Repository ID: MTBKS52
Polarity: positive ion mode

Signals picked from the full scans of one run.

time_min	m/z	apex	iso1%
1.48	169.010	2.4e2	-
1.48	242.987	1.6e2	-
1.48	449.964	8.5e1	-
1.48	462.975	7.9e1	-
1.48	113.020	7.3e1	-
1.48	222.055	6.9e1	-
1.50	337.084	3.7e2	35
1.50	438.973	2.6e2	-
1.50	322.081	1.2e2	31
1.50	215.012	9.1e1	-
1.50	157.009	9.1e1	-
1.51	437.967	3.3e2	-
1.51	129.014	3.0e2	-
1.51	138.999	2.7e2	-
1.51	111.006	9.6e1	-
1.51	393.978	3.2e2	21
1.67	123.041	2.2e2	-
1.69	322.078	1.0e2	-
1.70	165.051	2.1e2	-
1.82	322.080	2.7e2	-
1.82	141.957	7.5e1	-
1.82	514.114	7.0e1	24
1.83	643.164	9.1e1	-
1.83	332.129	2.2e2	-
1.84	113.031	8.7e1	-
1.88	355.067	9.4e1	-
1.88	183.083	7.4e1	-
1.89	182.075	5.4e2	-
1.89	613.152	5.1e2	28
1.89	307.074	4.8e2	29
1.89	165.050	3.8e2	-
1.89	136.072	1.9e2	-
1.89	484.109	1.8e2	-
1.89	308.079	1.3e2	-
1.89	123.042	7.8e1	-
1.89	130.047	7.6e1	-
1.89	666.066	7.2e1	-
1.90	101.022	1.1e2	8
1.90	346.055	8.1e1	-
1.95	348.068	2.3e2	-
1.97	132.097	3.1e2	-
1.99	136.059	2.3e2	-
1.99	269.105	2.3e2	-
2.05	132.097	4.5e2	-
2.05	152.055	9.8e1	-
2.15	558.154	6.5e2	49
2.15	275.104	4.7e2	12
2.15	253.124	4.6e2	13
2.15	145.046	2.1e2	8
2.15	163.058	1.6e2	-
2.15	306.035	1.5e2	-
2.15	127.037	1.1e2	-
2.56	120.076	4.8e2	-
2.56	167.089	1.1e2	-
2.56	121.083	7.0e1	-
2.72	220.115	3.2e2	-
2.93	474.168	3.5e2	-
2.94	319.132	7.4e1	-
3.10	235.139	1.7e2	-
3.15	448.187	4.1e2	-
3.20	188.067	3.8e2	23
3.20	205.093	1.7e2	-
3.24	158.960	9.8e1	-
3.27	561.233	1.2e2	-
3.31	338.085	1.9e2	-
3.61	581.138	3.4e3	32
3.62	580.135	7.5e1	-
3.62	436.166	7.1e1	-
3.66	177.052	8.2e1	-
3.75	158.961	1.0e2	-
3.76	158.958	1.0e2	-
3.80	595.149	1.2e2	33
3.81	582.146	3.5e3	29
3.81	1161.277	2.6e2	-
3.81	580.136	2.1e2	-
3.81	563.131	2.1e2	24
3.81	1741.413	1.5e2	-
3.81	1214.190	1.2e2	101
3.81	613.134	2.0e2	-
3.81	579.126	1.4e2	-
3.81	603.128	1.1e2	-
3.81	608.091	9.2e1	-
3.90	565.142	3.5e3	35
3.90	547.137	1.0e2	-
3.93	610.141	1.3e2	-
3.93	643.141	9.7e1	-
3.93	1274.211	7.3e1	-
3.94	664.062	1.5e2	-
3.94	449.101	1.4e2	-
3.94	665.069	1.3e2	-
3.95	611.146	4.4e3	42
3.96	158.962	8.9e1	-
4.02	337.048	7.0e2	22
4.02	355.063	1.1e2	-
4.07	566.148	4.1e3	32
4.07	1129.286	2.7e2	67
4.07	1693.430	1.9e2	-
4.07	1182.192	1.3e2	108
4.07	618.060	1.1e2	-
4.07	592.103	8.6e1	-
